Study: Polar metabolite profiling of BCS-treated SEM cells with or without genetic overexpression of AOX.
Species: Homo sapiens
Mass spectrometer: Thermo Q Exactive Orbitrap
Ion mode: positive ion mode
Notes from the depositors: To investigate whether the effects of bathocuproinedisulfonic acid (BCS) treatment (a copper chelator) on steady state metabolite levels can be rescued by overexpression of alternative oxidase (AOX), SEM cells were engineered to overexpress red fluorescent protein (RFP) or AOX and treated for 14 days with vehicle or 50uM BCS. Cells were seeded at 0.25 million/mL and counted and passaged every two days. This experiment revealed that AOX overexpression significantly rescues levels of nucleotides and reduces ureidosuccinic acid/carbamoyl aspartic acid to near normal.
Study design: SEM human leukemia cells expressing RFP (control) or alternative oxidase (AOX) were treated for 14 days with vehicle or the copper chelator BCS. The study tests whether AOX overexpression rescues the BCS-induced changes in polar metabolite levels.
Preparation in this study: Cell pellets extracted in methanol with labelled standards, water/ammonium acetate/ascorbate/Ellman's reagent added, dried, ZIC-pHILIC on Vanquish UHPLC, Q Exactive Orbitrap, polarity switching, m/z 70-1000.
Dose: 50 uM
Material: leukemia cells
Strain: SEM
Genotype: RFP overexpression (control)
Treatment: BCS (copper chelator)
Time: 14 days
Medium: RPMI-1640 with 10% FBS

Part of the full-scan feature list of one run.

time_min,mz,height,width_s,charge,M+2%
2.43,190.107,1.6e5,116,-,-
2.43,160.133,1.3e5,27,-,-
2.45,250.987,3.8e5,84,-,-
2.45,270.115,5.6e4,26,-,-
2.45,187.096,5.5e4,9,-,-
2.48,231.170,1.3e5,17,-,-
2.48,213.087,1.2e5,15,-,-
2.48,725.551,9.5e4,20,-,-
2.48,250.050,8.3e4,38,-,-
2.48,650.640,5.7e4,12,-,-
2.48,133.101,4.9e4,53,-,-
2.48,721.586,4.2e4,17,-,-
2.50,214.107,1.4e5,21,-,-
2.50,154.044,1.1e5,89,-,-
2.50,199.096,9.3e4,35,-,-
2.50,314.179,8.5e4,50,-,-
2.50,502.242,6.8e4,96,-,-
2.50,158.081,6.0e4,78,-,-
2.50,175.148,5.5e4,71,-,-
2.50,732.603,4.9e4,17,-,-
2.53,139.123,2.1e5,24,-,-
2.53,227.175,8.4e4,21,-,-
2.53,187.144,5.5e4,14,-,-
2.53,759.212,5.1e4,9,-,-
2.53,722.503,4.4e4,35,-,-
2.55,121.076,3.5e5,11,-,-
2.55,139.086,1.9e5,15,-,-
2.55,190.097,8.6e4,12,-,-
2.55,270.096,8.0e4,12,-,-
2.55,531.407,4.7e4,44,-,-
2.55,302.195,4.7e4,11,-,-
2.55,421.320,4.1e4,9,-,-
2.58,181.026,3.9e5,12,-,-
2.58,124.075,2.7e5,12,-,-
2.58,681.475,7.3e4,94,-,-
2.58,211.107,6.0e4,14,-,-
2.58,141.066,5.5e4,11,-,-
2.58,172.071,5.5e4,9,-,-
2.58,199.071,4.9e4,11,-,-
2.58,840.633,4.8e4,11,-,-
